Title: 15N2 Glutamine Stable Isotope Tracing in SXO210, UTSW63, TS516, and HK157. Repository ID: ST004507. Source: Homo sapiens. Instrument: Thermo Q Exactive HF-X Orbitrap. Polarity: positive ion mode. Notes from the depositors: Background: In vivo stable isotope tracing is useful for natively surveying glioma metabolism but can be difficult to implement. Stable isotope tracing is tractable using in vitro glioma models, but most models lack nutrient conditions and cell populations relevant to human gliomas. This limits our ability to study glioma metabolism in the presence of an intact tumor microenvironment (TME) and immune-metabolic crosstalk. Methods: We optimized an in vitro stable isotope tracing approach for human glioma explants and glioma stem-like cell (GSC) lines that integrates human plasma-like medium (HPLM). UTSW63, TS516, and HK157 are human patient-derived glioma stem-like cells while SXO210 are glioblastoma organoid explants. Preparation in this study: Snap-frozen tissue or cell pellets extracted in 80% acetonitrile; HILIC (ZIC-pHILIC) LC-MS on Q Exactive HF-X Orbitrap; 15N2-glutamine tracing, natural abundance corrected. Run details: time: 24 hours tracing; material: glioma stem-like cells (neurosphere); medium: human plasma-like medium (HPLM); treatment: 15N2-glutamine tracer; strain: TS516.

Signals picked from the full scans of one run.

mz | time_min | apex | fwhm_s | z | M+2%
96.922 | 7.26 | 4.2e5 | 18 | - | -
160.107 | 7.26 | 1.1e5 | 11 | - | -
175.107 | 7.26 | 4.4e4 | 7 | - | -
250.024 | 7.26 | 3.8e4 | 4 | - | -
98.920 | 7.26 | 3.1e4 | 6 | - | -
139.111 | 7.26 | 3.0e4 | 21 | - | -
154.085 | 7.26 | 2.7e4 | 14 | - | -
328.160 | 7.26 | 2.7e4 | 12 | - | -
98.918 | 7.28 | 1.6e5 | 17 | - | -
369.121 | 7.28 | 5.7e4 | 79 | - | -
172.152 | 7.28 | 4.7e4 | 53 | - | -
518.898 | 7.28 | 2.9e4 | 15 | - | -
102.055 | 7.28 | 2.7e4 | 8 | - | -
260.906 | 7.28 | 2.6e4 | 7 | - | -
114.893 | 7.30 | 7.6e4 | 18 | - | -
329.007 | 7.30 | 4.8e4 | 13 | - | -
490.231 | 7.32 | 3.5e4 | 6 | - | -
261.143 | 7.32 | 3.2e4 | 6 | - | -
396.841 | 7.32 | 3.0e4 | 12 | - | -
278.902 | 7.32 | 2.6e4 | 5 | - | -
155.080 | 7.34 | 2.1e5 | 9 | - | -
123.055 | 7.34 | 1.7e5 | 7 | - | -
119.104 | 7.34 | 1.7e5 | 8 | - | -
202.037 | 7.34 | 1.7e5 | 6 | - | -
133.982 | 7.34 | 1.1e5 | 15 | - | -
304.898 | 7.34 | 6.2e4 | 39 | - | -
406.984 | 7.34 | 4.8e4 | 9 | - | -
422.957 | 7.34 | 3.7e4 | 14 | - | -
380.867 | 7.34 | 3.0e4 | 30 | - | -
80.948 | 7.36 | 4.7e5 | 20 | - | -
82.945 | 7.36 | 1.4e5 | 20 | - | -
157.077 | 7.36 | 7.5e4 | 9 | - | -
147.022 | 7.36 | 4.5e4 | 8 | - | -
307.025 | 7.36 | 3.0e4 | 9 | - | -
246.001 | 7.36 | 2.7e4 | 5 | - | -
154.058 | 7.38 | 3.8e5 | 4 | - | -
114.892 | 7.38 | 9.7e4 | 20 | - | -
149.956 | 7.38 | 6.0e4 | 16 | - | -
344.981 | 7.38 | 5.9e4 | 13 | - | -
224.019 | 7.38 | 3.2e4 | 6 | - | -
137.132 | 7.40 | 1.3e5 | 43 | - | -
276.143 | 7.40 | 1.1e5 | 5 | - | -
259.050 | 7.40 | 7.8e4 | 5 | - | -
192.128 | 7.46 | 4.8e5 | 10 | - | -
281.094 | 7.46 | 2.5e5 | 6 | - | -
262.128 | 7.46 | 2.0e5 | 6 | - | -
131.679 | 7.48 | 4.7e5 | 10 | - | -
323.083 | 7.48 | 3.7e5 | 8 | - | -
433.142 | 7.48 | 3.1e5 | 8 | - | -
343.163 | 7.48 | 1.6e5 | 10 | - | -
152.022 | 7.49 | 2.2e5 | 13 | - | -
438.178 | 7.49 | 1.9e5 | 7 | - | -
132.475 | 7.51 | 4.0e5 | 9 | - | -
447.116 | 7.51 | 3.7e5 | 8 | - | -
87.055 | 7.51 | 2.8e5 | 9 | - | -
207.988 | 7.53 | 4.1e5 | 10 | - | -
416.196 | 7.53 | 2.7e5 | 6 | - | -
300.859 | 7.53 | 2.5e5 | 11 | - | -
77.622 | 7.53 | 1.7e5 | 13 | - | -
77.633 | 7.53 | 1.4e5 | 13 | - | -
77.577 | 7.53 | 1.3e5 | 13 | - | -
77.566 | 7.53 | 1.3e5 | 10 | - | -
192.121 | 7.55 | 2.1e5 | 10 | - | -
181.028 | 7.57 | 2.5e5 | 6 | - | -
165.050 | 7.57 | 1.9e5 | 5 | - | -
74.060 | 7.59 | 4.0e5 | 11 | - | -
129.066 | 7.59 | 2.3e5 | 6 | - | -
216.014 | 7.63 | 4.0e5 | 7 | - | -
215.124 | 7.65 | 4.3e5 | 7 | - | -
156.079 | 7.65 | 3.5e5 | 5 | - | -
234.076 | 7.65 | 2.7e5 | 7 | - | -
74.097 | 7.65 | 2.2e5 | 7 | - | -
194.032 | 7.65 | 2.0e5 | 7 | - | -
203.052 | 7.67 | 4.8e5 | 3 | - | -
95.060 | 7.67 | 3.8e5 | 9 | - | -
250.050 | 7.67 | 3.7e5 | 11 | - | -
154.085 | 7.67 | 2.9e5 | 6 | - | -
118.108 | 7.67 | 2.8e5 | 5 | - | -
156.040 | 7.67 | 2.8e5 | 8 | - | -
157.073 | 7.67 | 2.3e5 | 7 | - | -
114.893 | 7.67 | 2.1e5 | 6 | - | -
130.159 | 7.67 | 1.6e5 | 9 | - | -
156.066 | 7.67 | 1.0e5 | 6 | - | -
331.044 | 7.67 | 7.2e4 | 6 | - | -
98.918 | 7.69 | 3.5e5 | 6 | - | -
82.945 | 7.69 | 3.4e5 | 7 | - | -
114.892 | 7.69 | 3.3e5 | 5 | - | -
156.113 | 7.69 | 3.1e5 | 6 | - | -
315.078 | 7.69 | 2.5e5 | 7 | - | -
332.074 | 7.69 | 2.4e5 | 9 | - | -
156.080 | 7.69 | 2.4e5 | 7 | - | -
93.044 | 7.69 | 2.1e5 | 6 | - | -
100.112 | 7.69 | 1.4e5 | 21 | - | -
205.081 | 7.69 | 1.3e5 | 7 | - | -
112.050 | 7.69 | 1.3e5 | 16 | - | -
82.052 | 7.69 | 1.1e5 | 5 | - | -
156.087 | 7.69 | 9.7e4 | 6 | - | -
338.049 | 7.70 | 1.6e5 | 5 | - | -
313.982 | 7.70 | 1.5e5 | 5 | - | -
179.040 | 7.70 | 1.4e5 | 6 | - | -
156.983 | 7.70 | 8.8e4 | 5 | - | -
177.043 | 7.70 | 8.7e4 | 5 | - | -
715.061 | 7.72 | 4.3e5 | 8 | - | -
717.057 | 7.72 | 2.4e5 | 6 | - | -
709.069 | 7.72 | 2.3e5 | 8 | - | -
112.022 | 7.72 | 1.3e5 | 5 | - | -
553.056 | 7.72 | 1.0e5 | 5 | - | -
431.084 | 7.72 | 9.7e4 | 22 | - | -
102.127 | 7.72 | 7.7e4 | 5 | - | -
239.105 | 7.72 | 5.1e4 | 7 | - | -
180.086 | 7.74 | 2.1e5 | 10 | - | -
118.122 | 7.74 | 1.7e5 | 18 | - | -
235.092 | 7.74 | 1.6e5 | 6 | - | -
210.079 | 7.74 | 1.5e5 | 10 | - | -
162.075 | 7.74 | 1.2e5 | 6 | - | -
106.086 | 7.74 | 8.5e4 | 10 | - | -
231.061 | 7.76 | 4.1e5 | 9 | - | -
167.048 | 7.76 | 3.8e5 | 6 | - | -
332.561 | 7.76 | 3.5e5 | 7 | - | -
143.048 | 7.76 | 3.5e5 | 7 | - | -
108.011 | 7.76 | 3.1e5 | 6 | - | -
390.913 | 7.76 | 2.1e5 | 5 | - | -
243.917 | 7.76 | 2.1e5 | 8 | - | -
374.940 | 7.76 | 2.0e5 | 3 | - | -
127.021 | 7.76 | 1.7e5 | 7 | - | -
257.136 | 7.76 | 1.6e5 | 8 | - | -
203.931 | 7.76 | 1.4e5 | 6 | - | -
83.061 | 7.76 | 1.2e5 | 13 | - | -
479.951 | 7.78 | 4.7e5 | 6 | - | -
463.977 | 7.78 | 4.6e5 | 6 | - | -
495.924 | 7.78 | 4.5e5 | 5 | - | -
441.995 | 7.78 | 4.5e5 | 5 | - | -
398.031 | 7.78 | 3.9e5 | 5 | - | -
457.968 | 7.78 | 3.8e5 | 3 | - | -
364.903 | 7.78 | 3.6e5 | 6 | - | -
435.987 | 7.78 | 3.5e5 | 5 | - | -
123.055 | 7.78 | 3.5e5 | 245 | - | -
294.999 | 7.78 | 3.3e5 | 3 | - | -
365.104 | 7.78 | 2.7e5 | 7 | - | -
85.028 | 7.78 | 2.5e5 | 9 | - | -
626.948 | 7.78 | 2.3e5 | 5 | - | -
227.943 | 7.78 | 2.3e5 | 7 | - | -
332.094 | 7.78 | 2.2e5 | 6 | - | -
300.859 | 7.78 | 1.9e5 | 9 | - | -
187.957 | 7.78 | 1.5e5 | 6 | - | -
348.068 | 7.78 | 1.4e5 | 6 | - | -
610.973 | 7.78 | 1.4e5 | 3 | - | -
81.044 | 7.78 | 1.3e5 | 18 | - | -
111.055 | 7.78 | 1.1e5 | 14 | - | -
172.152 | 7.78 | 1.0e5 | 9 | - | -
80.049 | 7.80 | 3.8e5 | 13 | - | -
381.078 | 7.80 | 2.1e5 | 9 | - | -
269.127 | 7.80 | 1.9e5 | 11 | - | -
178.058 | 7.80 | 1.8e5 | 7 | - | -
99.055 | 7.80 | 1.7e5 | 8 | - | -
313.142 | 7.80 | 1.6e5 | 23 | - | -
112.039 | 7.80 | 1.4e5 | 10 | - | -
147.545 | 7.80 | 9.9e4 | 10 | - | -
338.035 | 7.82 | 4.7e5 | 5 | - | -
316.053 | 7.82 | 3.8e5 | 5 | - | -
130.054 | 7.82 | 3.1e5 | 13 | - | -
522.060 | 7.82 | 2.9e5 | 5 | - | -
130.045 | 7.82 | 2.8e5 | 8 | - | -
369.984 | 7.82 | 2.4e5 | 3 | - | -
129.066 | 7.82 | 2.2e5 | 11 | - | -
485.031 | 7.82 | 1.7e5 | 5 | - | -
295.102 | 7.82 | 1.5e5 | 14 | - | -
124.039 | 7.82 | 1.2e5 | 11 | - | -
82.065 | 7.82 | 1.1e5 | 10 | - | -
113.250 | 7.82 | 8.5e4 | 6 | - | -
95.085 | 7.82 | 5.5e4 | 18 | - | -
702.069 | 7.84 | 3.2e5 | 8 | - | -
542.066 | 7.84 | 2.8e5 | 11 | - | -
131.046 | 7.84 | 2.4e5 | 9 | - | -
315.126 | 7.84 | 1.9e5 | 6 | - | -
269.017 | 7.84 | 1.8e5 | 13 | - | -
428.035 | 7.84 | 1.4e5 | 9 | - | -
239.094 | 7.84 | 1.2e5 | 20 | - | -
724.051 | 7.84 | 1.1e5 | 8 | - | -
146.610 | 7.84 | 1.0e5 | 9 | - | -
77.599 | 7.84 | 6.7e4 | 13 | - | -
564.048 | 7.86 | 3.9e5 | 10 | - | -
586.030 | 7.86 | 3.2e5 | 8 | - | -
708.078 | 7.86 | 2.4e5 | 5 | - | -
234.076 | 7.86 | 2.3e5 | 17 | - | -
225.053 | 7.86 | 2.1e5 | 9 | - | -
167.021 | 7.86 | 1.9e5 | 8 | - | -
361.182 | 7.86 | 1.8e5 | 10 | - | -
524.056 | 7.86 | 1.6e5 | 14 | - | -
711.165 | 7.86 | 1.6e5 | 5 | - | -
136.021 | 7.86 | 1.0e5 | 25 | - | -
85.041 | 7.86 | 1.0e5 | 7 | - | -
876.128 | 7.86 | 8.9e4 | 5 | - | -
355.068 | 7.86 | 8.5e4 | 7 | - | -
433.022 | 7.86 | 8.3e4 | 7 | - | -
144.065 | 7.86 | 7.7e4 | 17 | - | -
247.034 | 7.86 | 7.1e4 | 8 | - | -
527.141 | 7.88 | 4.7e5 | 7 | - | -
391.037 | 7.88 | 3.4e5 | 7 | - | -
337.108 | 7.88 | 3.0e5 | 6 | - | -
